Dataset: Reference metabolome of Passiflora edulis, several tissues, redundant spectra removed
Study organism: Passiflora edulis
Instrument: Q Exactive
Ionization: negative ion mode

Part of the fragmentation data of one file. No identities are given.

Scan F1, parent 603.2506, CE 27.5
strong (>30%): 235.1186 543.2290
medium (5-30%): 59.0125 71.0125 73.0282 83.0126 85.0283 89.0232 99.0073 101.0232 113.0232 119.0336 161.0448 381.1778 544.2296

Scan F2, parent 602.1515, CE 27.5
strong (>30%): 285.0403 297.0406 327.0512 411.0720
medium (5-30%): 59.0125 133.0284 163.0028 201.0187 202.9981 257.0450 286.0439 298.0465 299.0560 301.0355 311.0557 337.0354 338.0392 412.0752 473.1082 575.1413
weak (<5%): 161.0235 275.0558

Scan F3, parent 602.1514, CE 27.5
strong (>30%): 353.0663 383.0769 473.1080 575.1402
medium (5-30%): 69.9836 117.0337 282.0532 283.0615 295.0614 296.0683 297.0766 311.0558 323.0549 325.0698 354.0695 365.0667 369.0600 399.0728 455.0985 489.1045 576.1427
weak (<5%): 307.0605

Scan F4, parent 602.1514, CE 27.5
strong (>30%): 353.0665 575.1402
medium (5-30%): 283.0610 295.0609 296.0677 297.0765 311.0558 323.0558 325.0712 369.0613 383.0768 399.0717 473.1085 489.1037 576.1435 602.1501
weak (<5%): 117.0332 351.0510 354.0695 455.0983

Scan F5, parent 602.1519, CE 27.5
strong (>30%): 309.0404 411.0721 575.1406
medium (5-30%): 59.0125 61.9870 71.0126 89.0233 133.0284 163.0026 285.0403 297.0404 298.0481 299.0548 311.0560 325.0353 327.0509 337.0355 339.0494 412.0759 473.1092 576.1432 602.1481

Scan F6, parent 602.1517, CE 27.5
strong (>30%): 297.0405 298.0480 327.0508 411.0721 473.1086 575.1406 602.1512
medium (5-30%): 59.0125 61.9870 71.0125 101.0231 133.0284 163.0029 285.0403 299.0535 309.0406 311.0555 325.0357 337.0354 339.0516 412.0768 576.1447

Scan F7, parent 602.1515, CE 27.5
strong (>30%): 353.0665 575.1406 602.1511
medium (5-30%): 117.0337 161.0239 283.0612 295.0610 296.0687 297.0767 307.0611 311.0561 323.0561 325.0715 351.0508 369.0615 383.0774 455.0956 471.0921 473.1104 576.1448
weak (<5%): 339.0507 354.0714

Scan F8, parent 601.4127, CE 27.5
strong (>30%): 291.1964 309.2068
medium (5-30%): 165.1272 247.2058 292.2000 310.2108 583.3989

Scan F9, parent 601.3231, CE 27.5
strong (>30%): 59.0125 71.0125 87.0075 89.0232 101.0232 113.0234 277.2171 341.1085
medium (5-30%): 73.0282 83.0126 85.0282 95.0125 119.0340 143.0339 161.0446 179.0552 278.2201 291.2328 319.2271 323.0977
weak (<5%): 273.2227 292.2360

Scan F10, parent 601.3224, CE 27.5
strong (>30%): 59.0125 71.0125 89.0231 101.0232 277.2170 341.1085
medium (5-30%): 83.0125 85.0281 87.0074 113.0232 119.0338 143.0339 161.0445 179.0552 278.2206 291.2329 323.0981
weak (<5%): 58.0046 72.9918 319.2271

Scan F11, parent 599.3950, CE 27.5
strong (>30%): 61.9643 61.9870 96.9587 100.0588 119.0494 124.8360 174.0168 179.2274 209.1171 289.1807 291.1980 307.1924 540.3317 575.0853
medium (5-30%): 162.9244

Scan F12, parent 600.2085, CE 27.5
strong (>30%): 61.9870

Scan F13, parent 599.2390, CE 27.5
strong (>30%): 61.9870 599.2388
medium (5-30%): 59.0125 74.0234 99.0552 128.0342 143.0452 150.0313 179.0455 210.0877 240.1061 254.0779 272.0887 326.1432 470.1984 581.2284
weak (<5%): 86.0234

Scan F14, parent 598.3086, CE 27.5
strong (>30%): 61.9870

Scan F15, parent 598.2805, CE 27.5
strong (>30%): 128.0342 143.0452 306.0763
medium (5-30%): 58.0284 74.0234 86.0236 99.0552 146.0447 160.0065 177.0328 179.0452 210.0877 254.0779 272.0887 288.0659 598.2781
weak (<5%): 59.0126 141.0664 307.0789

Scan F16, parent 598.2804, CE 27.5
strong (>30%): 128.0342 143.0452 254.0779 272.0887 598.2798
medium (5-30%): 58.0284 74.0234 86.0235 87.0552 99.0551 109.0394 135.0554 146.0450 167.0819 179.0456 210.0878 325.1830
weak (<5%): 101.0709 102.0549 153.0659 273.0918 580.2664

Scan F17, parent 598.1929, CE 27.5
strong (>30%): 61.9870

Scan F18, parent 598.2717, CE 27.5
strong (>30%): 61.9870
weak (<5%): 418.1590

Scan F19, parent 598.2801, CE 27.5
strong (>30%): 128.0342 143.0452 254.0779 272.0886
medium (5-30%): 58.0285 59.0125 61.9869 74.0234 86.0234 97.0395 99.0552 102.0551 135.0553 146.0449 179.0452 210.0880 273.0920 291.1972 303.1595 325.1840 598.2808
weak (<5%): 87.0552

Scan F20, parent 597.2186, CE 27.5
strong (>30%): 59.0125 150.0312 165.0549 195.0655
medium (5-30%): 146.0365 149.0232 164.0471 179.0704 196.0686 327.1229 375.1449

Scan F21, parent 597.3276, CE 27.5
strong (>30%): 174.0162
weak (<5%): 113.9947 175.0201 211.1335

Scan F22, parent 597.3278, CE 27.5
strong (>30%): 174.0161

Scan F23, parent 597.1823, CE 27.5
strong (>30%): 61.9870 225.0399 255.0498 311.0926 477.1403 597.1819
medium (5-30%): 59.0125 125.0232 137.0233 153.0185 167.0343 173.0600 181.0133 182.0212 269.0826 281.0820 345.0818 357.0976 387.1089 389.1240 449.2756 459.1286

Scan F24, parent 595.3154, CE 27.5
strong (>30%): 80.9639 595.3156
medium (5-30%): 71.0125 78.9846 79.9560 94.9796 148.9905 152.9855 164.9855 225.0068
weak (<5%): 85.0282 106.9799 122.9747 125.0232 134.9747 299.0446

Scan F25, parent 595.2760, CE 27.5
strong (>30%): 59.0125

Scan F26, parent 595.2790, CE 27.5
strong (>30%): 80.9639 595.2777
medium (5-30%): 71.0126 79.9560 94.9795 121.0285 148.9901 152.9859 164.9855 225.0067
weak (<5%): 61.9869 78.9845 82.9596 85.0281 101.0231 106.9797 122.0316 125.0231 134.9748 209.0452 210.0475 299.0441

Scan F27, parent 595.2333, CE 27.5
strong (>30%): 297.1130
medium (5-30%): 79.0176 149.0596 167.0704 193.0496 209.0812 253.1234 298.1165
weak (<5%): 57.0332 78.9577 152.9949

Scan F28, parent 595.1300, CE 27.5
strong (>30%): 595.1320
medium (5-30%): 93.0331 117.0331 125.0227 137.0231 149.0231 161.0229 177.0181 207.0275 235.0235 283.0602 299.0522 341.0616 353.0632 369.0596 371.0692 385.0555 415.0651 443.0946 445.0741 475.0945 505.0989

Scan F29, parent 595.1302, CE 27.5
strong (>30%): 59.0125 109.0283 125.0233 133.0284 177.0186 193.0135 389.1602 401.0498 491.0812 595.1265
medium (5-30%): 149.0235 167.0338 191.0340 207.0289 219.0294 235.0243 327.0506 369.0598 431.0576 445.0770 562.1331 577.1244

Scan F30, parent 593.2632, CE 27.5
strong (>30%): 79.9560 80.9639 593.2630
medium (5-30%): 71.0125 94.9795 164.9854 225.0069
weak (<5%): 78.9846 85.0280 87.0075 106.9799 122.9744 125.0236 134.9748 148.9905 152.9852 206.9958 241.0019 299.0444 371.0653 399.0951 455.1581
